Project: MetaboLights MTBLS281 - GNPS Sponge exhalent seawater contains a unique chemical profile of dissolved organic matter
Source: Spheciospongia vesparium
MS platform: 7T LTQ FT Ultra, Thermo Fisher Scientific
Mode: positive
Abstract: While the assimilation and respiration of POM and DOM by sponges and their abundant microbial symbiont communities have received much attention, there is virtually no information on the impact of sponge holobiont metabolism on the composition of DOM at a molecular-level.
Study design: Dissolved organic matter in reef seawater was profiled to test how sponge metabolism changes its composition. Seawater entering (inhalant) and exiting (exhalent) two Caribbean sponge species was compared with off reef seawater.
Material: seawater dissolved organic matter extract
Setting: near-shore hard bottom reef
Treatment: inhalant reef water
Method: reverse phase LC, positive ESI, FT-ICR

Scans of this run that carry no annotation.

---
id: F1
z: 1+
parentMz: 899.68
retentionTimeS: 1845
peaks:
- [284.0479, 17]
- [375.3711, 21]
- [461.4876, 15]
- [463.1403, 20]
- [479.1445, 26]
- [485.8684, 16]
- [494.4514, 14]
- [507.4747, 40]
- [524.5511, 39]
- [567.1664, 15]
- [572.3057, 46]
- [577.2556, 16]
- [616.3131, 15]
- [631.0500, 19]
- [707.8632, 33]
- [748.9600, 24]
- [760.6548, 15]
- [761.7186, 29]
- [773.9528, 22]
- [795.4409, 48]
- [839.3522, 20]
- [855.0090, 100]
- [855.7590, 75]
- [857.6565, 18]
- [867.6666, 52]
- [869.0333, 19]
- [869.5347, 20]
- [881.3823, 21]

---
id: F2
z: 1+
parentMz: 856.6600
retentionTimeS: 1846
peaks:
- [345.1304, 41]
- [389.3313, 30]
- [418.4521, 19]
- [444.2308, 77]
- [448.9919, 28]
- [476.2011, 21]
- [483.0653, 64]
- [494.0638, 35]
- [496.2806, 37]
- [496.8575, 16]
- [508.3639, 25]
- [514.2024, 30]
- [526.0740, 23]
- [603.5678, 43]
- [652.0136, 48]
- [658.9562, 18]
- [685.2535, 40]
- [698.7067, 17]
- [719.7169, 87]
- [720.6143, 18]
- [765.7689, 100]
- [768.8176, 46]
- [776.7536, 27]
- [788.3216, 30]
- [788.9285, 49]
- [796.5583, 35]
- [809.9254, 29]
- [838.0082, 26]

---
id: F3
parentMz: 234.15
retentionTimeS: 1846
peaks:
- [95.8682, 4]
- [107.8861, 14]
- [123.0399, 8]
- [136.0657, 5]
- [145.0588, 8]
- [148.1300, 7]
- [149.0069, 6]
- [152.0150, 5]
- [162.1847, 10]
- [164.0199, 15]
- [171.8882, 8]
- [174.1528, 11]
- [175.1947, 19]
- [176.0417, 21]
- [178.0421, 18]
- [186.9999, 8]
- [188.1177, 23]
- [189.2303, 10]
- [190.1237, 37]
- [191.1612, 10]
- [192.0094, 52]
- [192.9782, 18]
- [202.0610, 5]
- [204.0796, 7]
- [206.1346, 22]
- [215.9812, 100]
- [217.0951, 38]
- [219.1738, 14]

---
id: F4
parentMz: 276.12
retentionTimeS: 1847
peaks:
- [176.1130, 11]
- [177.1098, 11]
- [186.1374, 7]
- [190.1560, 8]
- [191.1321, 6]
- [193.1081, 6]
- [202.0774, 13]
- [204.0080, 11]
- [206.0483, 13]
- [215.0550, 8]
- [216.1859, 19]
- [217.0342, 12]
- [218.0944, 12]
- [220.1143, 6]
- [230.1830, 23]
- [231.0779, 16]
- [232.1141, 22]
- [233.0833, 14]
- [234.0644, 18]
- [240.2592, 7]
- [241.1665, 7]
- [246.2364, 9]
- [247.1213, 9]
- [248.0915, 25]
- [257.2265, 12]
- [258.0858, 100]
- [259.0730, 30]
- [260.9948, 11]

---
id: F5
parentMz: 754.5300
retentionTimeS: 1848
peaks:
- [284.2451, 2]
- [362.1422, 4]
- [374.4173, 3]
- [385.8414, 3]
- [417.8770, 3]
- [431.4865, 2]
- [441.0914, 3]
- [449.2165, 4]
- [455.4292, 2]
- [514.2402, 2]
- [547.3121, 5]
- [551.3359, 2]
- [571.3982, 27]
- [588.9844, 2]
- [594.0201, 2]
- [609.0961, 2]
- [617.9363, 6]
- [659.3763, 3]
- [669.3091, 3]
- [681.4463, 2]
- [686.2952, 3]
- [695.3234, 100]
- [708.2850, 6]
- [709.2718, 5]
- [711.0272, 9]
- [713.2570, 2]
- [724.0972, 2]
- [736.3493, 14]

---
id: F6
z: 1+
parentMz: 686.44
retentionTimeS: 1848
peaks:
- [303.1199, 25]
- [345.0983, 44]
- [405.0010, 22]
- [428.2462, 25]
- [430.9856, 57]
- [440.0662, 15]
- [456.0100, 15]
- [485.3406, 43]
- [499.2439, 28]
- [504.4447, 17]
- [517.8958, 18]
- [521.4228, 15]
- [564.3439, 22]
- [567.3859, 14]
- [600.7151, 16]
- [617.9768, 37]
- [618.5865, 15]
- [625.1492, 24]
- [628.3684, 15]
- [631.0817, 23]
- [639.5047, 30]
- [640.0824, 26]
- [642.3690, 39]
- [643.3771, 78]
- [658.5191, 15]
- [663.5482, 17]
- [668.1947, 95]
- [669.2943, 100]

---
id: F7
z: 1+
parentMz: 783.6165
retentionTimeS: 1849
peaks:
- [300.7993, 29]
- [363.0161, 17]
- [383.1543, 18]
- [399.1869, 19]
- [425.2519, 27]
- [487.4096, 34]
- [501.2299, 17]
- [534.4885, 25]
- [550.5297, 23]
- [559.3230, 17]
- [623.6029, 40]
- [646.9370, 17]
- [648.1391, 21]
- [665.6389, 20]
- [666.4221, 58]
- [668.4309, 23]
- [669.3555, 35]
- [701.1320, 21]
- [714.9719, 28]
- [722.8544, 40]
- [737.8486, 37]
- [739.0932, 18]
- [739.8685, 24]
- [742.4821, 19]
- [745.0779, 25]
- [749.3810, 21]
- [765.5020, 100]
- [766.3439, 31]

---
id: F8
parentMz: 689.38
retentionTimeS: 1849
peaks:
- [315.3787, 19]
- [335.2609, 22]
- [342.3003, 14]
- [355.2118, 13]
- [374.4206, 16]
- [378.1179, 20]
- [378.9621, 13]
- [439.0734, 24]
- [450.4900, 17]
- [467.3183, 19]
- [473.3080, 27]
- [500.5899, 14]
- [509.3484, 14]
- [524.4252, 16]
- [536.1450, 13]
- [551.0790, 17]
- [558.3795, 15]
- [564.0349, 24]
- [604.4054, 16]
- [628.4789, 18]
- [629.3535, 18]
- [642.7563, 18]
- [645.4050, 13]
- [647.4123, 18]
- [670.5382, 29]
- [671.0734, 55]
- [671.5991, 100]
- [672.4940, 17]

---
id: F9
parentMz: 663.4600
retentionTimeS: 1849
peaks:
- [298.9750, 4]
- [333.0803, 5]
- [438.4088, 6]
- [463.5350, 5]
- [491.3341, 9]
- [495.3342, 7]
- [501.3151, 4]
- [505.3712, 6]
- [545.6116, 8]
- [548.1852, 5]
- [551.2370, 50]
- [578.0574, 8]
- [579.3847, 6]
- [581.4634, 5]
- [591.2687, 4]
- [595.3915, 4]
- [603.4744, 5]
- [605.1140, 7]
- [606.5656, 4]
- [607.2848, 100]
- [619.4376, 4]
- [620.1655, 6]
- [626.9984, 9]
- [627.7240, 7]
- [628.3899, 5]
- [631.5887, 9]
- [645.1678, 21]
- [645.9681, 5]

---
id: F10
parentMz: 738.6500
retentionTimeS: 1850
peaks:
- [316.0274, 52]
- [350.1392, 21]
- [355.0814, 27]
- [361.1566, 44]
- [367.9041, 26]
- [404.2274, 34]
- [412.1998, 20]
- [414.0329, 24]
- [434.3225, 24]
- [442.3036, 30]
- [453.0118, 27]
- [554.5975, 22]
- [575.1671, 28]
- [577.2281, 23]
- [588.8447, 40]
- [593.3116, 32]
- [605.1741, 36]
- [607.3190, 21]
- [636.4446, 22]
- [637.9510, 28]
- [669.7192, 41]
- [677.4020, 84]
- [680.2502, 40]
- [692.1310, 28]
- [694.1819, 85]
- [695.3396, 23]
- [720.3810, 100]
- [721.3914, 26]

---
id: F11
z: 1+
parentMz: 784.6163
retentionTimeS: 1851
peaks:
- [365.3205, 40]
- [382.2682, 65]
- [386.1516, 25]
- [393.2453, 28]
- [421.1550, 42]
- [455.3391, 30]
- [462.1571, 29]
- [463.4489, 38]
- [467.4326, 28]
- [488.0512, 43]
- [530.4497, 33]
- [550.6535, 72]
- [555.1548, 27]
- [608.5163, 31]
- [627.6885, 43]
- [637.8976, 31]
- [664.2460, 57]
- [666.5385, 52]
- [667.9208, 69]
- [716.6034, 34]
- [730.2957, 32]
- [738.1056, 45]
- [740.3819, 39]
- [748.1978, 74]
- [756.2220, 32]
- [757.2960, 43]
- [765.5563, 40]
- [766.4926, 100]

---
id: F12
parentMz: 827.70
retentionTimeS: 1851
peaks:
- [362.3917, 13]
- [417.1917, 13]
- [435.4031, 13]
- [461.5508, 9]
- [495.9638, 10]
- [499.2843, 11]
- [506.6660, 9]
- [507.2883, 13]
- [530.3669, 12]
- [547.3863, 11]
- [549.0447, 29]
- [549.5575, 33]
- [551.4320, 10]
- [571.3630, 100]
- [573.4877, 13]
- [585.0065, 10]
- [710.3181, 12]
- [711.1225, 12]
- [729.4019, 12]
- [746.5305, 12]
- [765.3369, 10]
- [781.3319, 28]
- [789.3077, 14]
- [797.5942, 17]
- [799.2009, 15]
- [803.9149, 16]
- [805.0681, 10]
- [809.5227, 17]

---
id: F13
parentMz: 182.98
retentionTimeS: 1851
peaks:
- [83.9803, 2]
- [108.9145, 2]
- [112.0199, 3]
- [112.8856, 2]
- [123.0879, 3]
- [124.0348, 6]
- [125.0762, 3]
- [125.9953, 2]
- [138.0215, 3]
- [138.8668, 4]
- [140.0099, 3]
- [141.0418, 4]
- [141.9097, 100]
- [151.8349, 1]
- [153.1625, 1]
- [155.1919, 2]
- [159.9045, 3]
- [163.9335, 2]
- [164.9542, 12]
- [165.9574, 6]
- [174.8107, 1]

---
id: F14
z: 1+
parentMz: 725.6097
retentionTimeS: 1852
peaks:
- [247.1125, 8]
- [274.9458, 9]
- [321.3619, 6]
- [332.0658, 6]
- [376.2893, 7]
- [377.2202, 6]
- [431.1368, 100]
- [448.2739, 22]
- [448.8397, 12]
- [449.3990, 9]
- [473.1970, 18]
- [477.5587, 7]
- [490.4989, 8]
- [505.9920, 6]
- [545.9457, 6]
- [565.1852, 11]
- [581.3294, 6]
- [595.4391, 6]
- [607.2633, 6]
- [631.6281, 7]
- [633.3787, 8]
- [643.5963, 14]
- [657.2261, 10]
- [662.3065, 8]
- [667.0423, 8]
- [679.1190, 9]
- [707.2854, 13]
- [710.4243, 7]

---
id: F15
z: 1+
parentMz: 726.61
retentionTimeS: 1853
peaks:
- [296.0302, 12]
- [299.1911, 13]
- [327.1130, 11]
- [335.4081, 12]
- [362.8918, 8]
- [368.1964, 8]
- [431.1433, 49]
- [432.2048, 100]
- [446.3889, 11]
- [449.1655, 31]
- [450.3279, 8]
- [455.1282, 13]
- [459.2482, 29]
- [472.0554, 11]
- [473.4375, 19]
- [474.0091, 13]
- [493.2159, 9]
- [540.4210, 10]
- [569.0576, 12]
- [580.1259, 24]
- [599.6649, 17]
- [614.0131, 10]
- [657.8890, 12]
- [666.4946, 13]
- [667.3567, 10]
- [679.9698, 45]
- [708.4949, 17]
- [709.2338, 23]

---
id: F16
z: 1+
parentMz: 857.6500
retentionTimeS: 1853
peaks:
- [405.2001, 40]
- [409.2867, 30]
- [421.1608, 47]
- [431.3383, 56]
- [473.2284, 27]
- [481.1335, 49]
- [490.0312, 26]
- [509.4999, 39]
- [564.7795, 26]
- [577.2354, 47]
- [579.2535, 26]
- [626.2468, 31]
- [657.5549, 35]
- [667.3951, 48]
- [710.4558, 28]
- [719.4832, 56]
- [720.5718, 30]
- [725.1675, 86]
- [738.0508, 38]
- [738.7676, 34]
- [766.1808, 43]
- [766.7273, 31]
- [788.8480, 31]
- [811.9561, 25]
- [813.5048, 31]
- [815.8019, 67]
- [821.5848, 30]
- [839.2419, 100]

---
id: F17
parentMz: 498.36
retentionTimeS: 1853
peaks:
- [243.2067, 5]
- [278.0475, 4]
- [289.0868, 3]
- [301.9308, 4]
- [321.3914, 4]
- [331.2342, 3]
- [336.3931, 7]
- [354.9505, 5]
- [362.9829, 4]
- [371.2185, 4]
- [398.0506, 4]
- [402.0578, 5]
- [410.1921, 3]
- [411.3763, 5]
- [413.2015, 4]
- [423.2182, 3]
- [427.2271, 3]
- [430.1537, 8]
- [437.3092, 4]
- [438.3678, 100]
- [439.1190, 8]
- [452.2762, 4]
- [453.2010, 4]
- [454.1632, 7]
- [455.2302, 14]
- [471.2415, 4]
- [480.2207, 82]
- [481.2322, 19]

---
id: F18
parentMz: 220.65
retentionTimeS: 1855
peaks:
- [134.0718, 6]
- [136.0520, 7]
- [137.1571, 7]
- [148.1675, 8]
- [150.0238, 16]
- [151.1264, 10]
- [160.0532, 8]
- [161.8824, 14]
- [163.0984, 16]
- [164.0634, 9]
- [164.8401, 6]
- [172.9412, 5]
- [173.9737, 8]
- [175.0637, 12]
- [176.0011, 16]
- [177.1482, 25]
- [178.0222, 40]
- [179.1015, 22]
- [180.0782, 11]
- [190.0133, 7]
- [191.1730, 5]
- [192.0022, 21]
- [193.1658, 17]
- [202.1477, 67]
- [203.0320, 100]
- [204.0696, 55]
- [205.1478, 13]
- [206.1093, 9]

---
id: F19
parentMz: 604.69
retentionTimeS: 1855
peaks:
- [305.8398, 14]
- [407.3011, 12]
- [416.1193, 17]
- [417.1958, 22]
- [431.1347, 12]
- [477.2021, 14]
- [487.9480, 24]
- [489.4022, 14]
- [514.3533, 13]
- [517.2838, 30]
- [519.9458, 17]
- [528.2506, 13]
- [537.1801, 17]
- [539.1916, 16]
- [543.4174, 15]
- [544.1867, 21]
- [545.4409, 19]
- [546.3338, 15]
- [559.1026, 45]
- [560.2422, 15]
- [561.2173, 30]
- [568.4430, 12]
- [572.6768, 15]
- [573.5686, 29]
- [576.3023, 17]
- [577.3668, 19]
- [586.3032, 100]
- [587.2289, 80]

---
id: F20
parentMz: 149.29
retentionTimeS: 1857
peaks:
- [66.9767, 8]
- [81.8719, 5]
- [94.9932, 4]
- [104.9149, 21]
- [107.1217, 15]
- [108.0036, 100]
- [108.9453, 4]
- [120.0908, 6]
- [120.9847, 23]
- [122.0070, 32]
- [123.0078, 4]
- [125.0711, 7]
- [126.1083, 4]
- [131.8680, 22]
- [134.1801, 4]
- [138.9456, 3]

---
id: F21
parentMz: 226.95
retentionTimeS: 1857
peaks:
- [72.0281, 1]
- [97.0136, 1]
- [109.8640, 2]
- [113.9943, 2]
- [124.9884, 2]
- [140.8856, 2]
- [153.1628, 2]
- [156.1302, 1]
- [158.0211, 1]
- [158.8758, 100]
- [166.1260, 3]
- [167.0908, 4]
- [168.1189, 4]
- [170.0385, 4]
- [181.1622, 2]
- [182.2284, 1]
- [183.1327, 5]
- [184.1561, 9]
- [184.9588, 6]
- [186.0901, 1]
- [198.1242, 5]
- [199.2064, 9]
- [200.1640, 1]
- [208.1803, 12]
- [209.1494, 12]
- [210.1411, 6]
- [211.0296, 3]
- [212.0854, 3]

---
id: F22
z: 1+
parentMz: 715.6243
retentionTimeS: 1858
peaks:
- [303.2687, 32]
- [330.1985, 29]
- [339.2379, 28]
- [358.0710, 34]
- [379.1649, 37]
- [382.9256, 26]
- [393.9569, 39]
- [399.2209, 100]
- [445.4626, 44]
- [463.8852, 29]
- [497.2271, 57]
- [545.4714, 26]
- [546.3710, 56]
- [547.1713, 54]
- [553.2695, 41]
- [585.4153, 33]
- [588.4809, 33]
- [611.2949, 59]
- [635.1995, 37]
- [651.5582, 31]
- [654.0677, 28]
- [657.4928, 59]
- [658.3970, 63]
- [668.9551, 91]
- [676.2816, 37]
- [687.3492, 43]
- [697.5298, 76]
- [698.2500, 49]

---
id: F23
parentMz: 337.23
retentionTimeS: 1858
peaks:
- [150.1271, 7]
- [215.0497, 8]
- [225.1789, 7]
- [238.1933, 8]
- [247.1017, 7]
- [250.1464, 11]
- [252.0770, 7]
- [257.0448, 8]
- [260.2288, 9]
- [264.3000, 11]
- [267.0638, 12]
- [278.1180, 23]
- [279.0103, 21]
- [291.2144, 18]
- [292.2070, 15]
- [293.2471, 29]
- [294.2211, 27]
- [295.1795, 17]
- [303.0645, 8]
- [305.1658, 16]
- [307.2718, 7]
- [308.0032, 11]
- [309.2860, 23]
- [310.3301, 9]
- [318.1608, 7]
- [319.0235, 100]
- [319.6809, 9]
- [320.2650, 48]

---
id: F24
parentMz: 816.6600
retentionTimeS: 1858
peaks:
- [316.2854, 7]
- [392.4531, 8]
- [418.3292, 8]
- [423.0979, 10]
- [431.3323, 11]
- [435.0306, 7]
- [436.2865, 7]
- [460.4848, 13]
- [463.8986, 15]
- [472.4019, 14]
- [477.9468, 7]
- [496.1561, 15]
- [546.4274, 25]
- [552.4462, 17]
- [601.5751, 7]
- [643.4585, 6]
- [672.8648, 18]
- [699.9508, 6]
- [726.6198, 7]
- [745.5258, 15]
- [748.2010, 11]
- [757.6067, 36]
- [758.4478, 100]
- [770.1222, 22]
- [775.7833, 9]
- [788.6252, 7]
- [798.3481, 15]
- [800.2540, 6]

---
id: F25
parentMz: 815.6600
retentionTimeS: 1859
peaks:
- [316.8441, 7]
- [401.2414, 8]
- [405.3794, 7]
- [425.3856, 7]
- [430.1670, 11]
- [431.2651, 7]
- [435.1358, 21]
- [476.5796, 8]
- [505.1100, 10]
- [523.4918, 9]
- [532.9445, 8]
- [551.5822, 10]
- [635.4653, 8]
- [636.4297, 10]
- [643.0132, 9]
- [653.0211, 8]
- [655.5073, 20]
- [683.3066, 8]
- [707.8627, 10]
- [725.5068, 15]
- [757.4294, 100]
- [768.9309, 12]
- [770.8875, 8]
- [771.6540, 7]
- [774.7750, 17]
- [779.2822, 13]
- [797.2876, 21]
- [799.5522, 16]

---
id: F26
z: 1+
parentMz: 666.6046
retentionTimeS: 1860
peaks:
- [214.1326, 24]
- [272.9884, 32]
- [344.8867, 30]
- [360.1573, 21]
- [401.2911, 28]
- [413.9863, 29]
- [448.1461, 21]
- [481.2681, 29]
- [506.4252, 34]
- [521.2770, 34]
- [534.3169, 25]
- [547.1985, 26]
- [572.6602, 26]
- [598.5950, 19]
- [602.1462, 22]
- [606.3132, 34]
- [608.4904, 30]
- [609.2203, 33]
- [620.0734, 49]
- [621.2538, 31]
- [622.2140, 22]
- [623.2996, 100]
- [625.0705, 45]
- [631.4082, 21]
- [635.4084, 47]
- [648.4437, 28]
- [649.3646, 90]
- [650.4921, 20]

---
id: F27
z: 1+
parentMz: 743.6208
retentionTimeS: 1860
peaks:
- [275.7229, 17]
- [373.1392, 22]
- [378.2246, 31]
- [417.0666, 25]
- [425.2238, 48]
- [437.1939, 24]
- [440.3669, 24]
- [445.9493, 19]
- [455.1467, 21]
- [474.2946, 26]
- [517.3621, 31]
- [533.3126, 23]
- [590.9528, 26]
- [599.1909, 21]
- [640.9370, 20]
- [642.7645, 23]
- [658.8924, 20]
- [675.9392, 27]
- [676.5576, 33]
- [698.0132, 44]
- [698.9218, 18]
- [702.3848, 85]
- [717.4964, 27]
- [721.0674, 18]
- [725.7547, 18]
- [726.5474, 100]
- [727.4092, 81]
- [728.1219, 23]

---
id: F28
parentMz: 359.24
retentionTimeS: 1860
peaks:
- [213.1825, 9]
- [218.1566, 9]
- [230.1178, 9]
- [242.2910, 10]
- [256.2205, 8]
- [258.9885, 9]
- [270.2252, 8]
- [275.1989, 9]
- [284.2469, 10]
- [286.2497, 15]
- [287.1308, 8]
- [291.1277, 8]
- [298.9825, 13]
- [300.1404, 14]
- [312.1906, 10]
- [313.0760, 14]
- [314.2397, 25]
- [315.2385, 35]
- [316.2835, 10]
- [317.1277, 8]
- [318.1174, 8]
- [323.3330, 9]
- [331.2094, 13]
- [340.1396, 11]
- [341.2134, 100]
- [342.2599, 77]
- [343.1367, 10]
- [344.2281, 10]

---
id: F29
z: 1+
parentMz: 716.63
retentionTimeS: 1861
peaks:
- [387.1697, 32]
- [395.9694, 22]
- [399.0607, 44]
- [409.2356, 27]
- [431.8345, 47]
- [437.9992, 36]
- [475.2579, 39]
- [501.1520, 22]
- [519.5110, 31]
- [553.1649, 29]
- [567.3371, 31]
- [569.2256, 37]
- [575.5034, 21]
- [599.4285, 26]
- [608.1609, 30]
- [620.4678, 27]
- [647.7313, 44]
- [648.6519, 36]
- [654.6442, 21]
- [657.1711, 88]
- [669.7864, 42]
- [670.3892, 100]
- [686.3067, 35]
- [687.4701, 26]
- [688.8271, 46]
- [697.8963, 24]
- [698.5413, 32]
- [699.1835, 30]

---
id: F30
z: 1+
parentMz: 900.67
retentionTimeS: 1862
peaks:
- [370.2884, 41]
- [379.0367, 28]
- [381.7994, 47]
- [451.2253, 52]
- [468.2352, 61]
- [487.2014, 33]
- [499.5374, 63]
- [511.3342, 50]
- [592.0822, 29]
- [595.4510, 29]
- [601.6979, 30]
- [638.8441, 48]
- [643.5706, 74]
- [671.8285, 49]
- [696.7458, 48]
- [697.8021, 41]
- [732.8894, 43]
- [740.0728, 39]
- [743.5817, 49]
- [748.5728, 70]
- [778.3121, 58]
- [782.3109, 100]
- [784.1384, 45]
- [784.6480, 39]
- [815.5835, 40]
- [857.4554, 31]
- [863.5068, 86]
- [882.6754, 30]
